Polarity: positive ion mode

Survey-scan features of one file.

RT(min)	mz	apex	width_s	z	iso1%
0.73	131.043	1.7e1	3	-	-
0.73	885.832	1.1e1	4	-	-
0.74	117.948	3.2e1	5	-	-
0.74	105.005	2.7e1	3	-	-
0.74	474.838	2.4e1	4	-	-
0.84	305.144	4.6e1	4	-	-
0.84	304.151	3.3e1	3	-	-
0.85	116.038	2.1e1	4	-	-
0.90	129.059	2.4e1	2	-	-
0.92	115.040	3.0e1	4	-	-
0.92	133.060	2.6e1	7	-	-
0.93	152.058	4.7e1	2	-	-
0.93	1227.385	3.1e1	3	-	-
0.93	106.051	1.5e1	4	-	-
0.94	134.049	4.3e1	10	-	-
0.94	673.179	3.9e1	2	-	-
0.94	525.667	2.4e1	2	-	-
0.95	776.117	4.4e1	2	-	-
0.95	396.044	4.2e1	6	-	-
0.95	275.995	2.2e1	8	-	-
0.96	897.065	2.5e1	4	-	-
0.97	113.024	2.8e1	2	-	-
0.97	143.037	2.5e1	6	-	-
0.98	576.103	1.6e1	3	-	-
0.98	120.071	1.5e1	6	-	-
1.00	219.028	2.2e1	7	-	-
1.01	457.014	1.7e1	2	-	-
1.01	212.849	1.4e1	7	-	-
1.01	455.118	2.5e1	4	-	-
1.01	799.121	1.6e1	3	-	-
1.02	499.134	2.0e1	4	-	-
1.02	123.047	1.5e1	4	-	-
1.03	134.049	2.9e1	7	-	-
1.03	912.057	1.4e1	4	-	-
1.03	836.133	1.4e1	5	-	-
1.03	397.044	1.4e1	3	-	-
1.04	325.111	1.4e1	5	-	-
1.04	105.112	1.2e1	14	-	-
1.04	184.076	1.2e1	3	-	-
1.04	1033.007	7.1e0	3	-	-
1.05	145.051	2.6e1	2	-	-
1.05	157.018	1.8e1	4	-	-
1.05	875.084	1.4e1	4	-	-
1.05	494.018	1.2e1	8	-	-
1.06	115.037	1.4e1	5	-	-
1.06	258.111	1.2e1	3	-	-
1.07	127.038	2.6e1	4	-	-
1.07	500.119	1.4e1	4	-	-
1.07	149.070	1.0e1	3	-	-
1.10	230.991	3.9e1	5	-	-
1.10	157.011	3.1e1	3	-	-
1.10	334.980	1.1e1	5	-	-
1.11	141.959	1.4e1	6	-	-
1.12	265.014	2.9e1	7	-	-
1.12	134.043	2.1e1	5	-	-
1.12	143.037	1.6e1	4	-	-
1.12	219.030	1.2e1	7	-	-
1.13	157.015	3.0e1	6	-	-
1.13	184.077	1.2e1	4	-	-
1.13	145.048	1.0e1	5	-	-
1.14	215.022	8.1e0	4	-	-
1.14	305.133	8.1e0	4	-	-
1.15	165.057	2.5e1	5	-	-
1.15	174.895	1.0e1	5	-	-
1.15	104.069	9.5e0	8	-	-
1.15	143.954	7.6e0	3	-	-
1.16	123.047	2.8e1	4	-	-
1.16	393.992	1.9e1	3	-	-
1.17	426.014	1.1e1	5	-	-
1.18	141.015	8.1e0	2	-	-
1.18	365.108	4.1e1	2	-	-
1.18	379.981	1.8e1	5	-	-
1.18	287.975	9.1e0	4	-	-
1.19	150.060	1.5e1	4	-	-
1.19	101.020	6.4e0	4	-	-
1.20	495.037	1.3e1	4	-	-
1.21	543.139	4.4e1	3	-	-
1.21	325.044	3.4e1	4	-	-
1.21	440.025	1.0e1	5	-	-
1.22	147.080	3.7e1	5	-	-
1.22	363.005	3.4e1	5	-	-
1.22	437.991	1.2e1	4	-	-
1.22	130.966	9.1e0	5	-	-
1.22	138.054	9.1e0	3	-	-
1.23	230.992	4.1e1	4	-	-
1.23	147.076	2.4e1	10	-	-
1.23	259.963	1.0e1	5	-	-
1.23	419.991	9.1e0	6	-	-
1.23	141.959	2.2e1	6	-	-
1.23	113.967	1.6e1	15	-	-
1.23	115.039	1.4e1	4	-	-
1.23	490.178	9.1e0	9	-	-
1.23	143.039	9.1e0	4	-	-
1.24	116.074	9.1e0	5	-	-
1.25	128.953	1.2e1	7	-	-
1.26	230.996	3.9e1	4	-	-
1.26	215.020	1.9e1	4	-	-
1.26	130.970	8.4e0	5	-	-
1.26	184.074	7.1e0	5	-	-
1.27	453.003	1.6e1	7	-	-
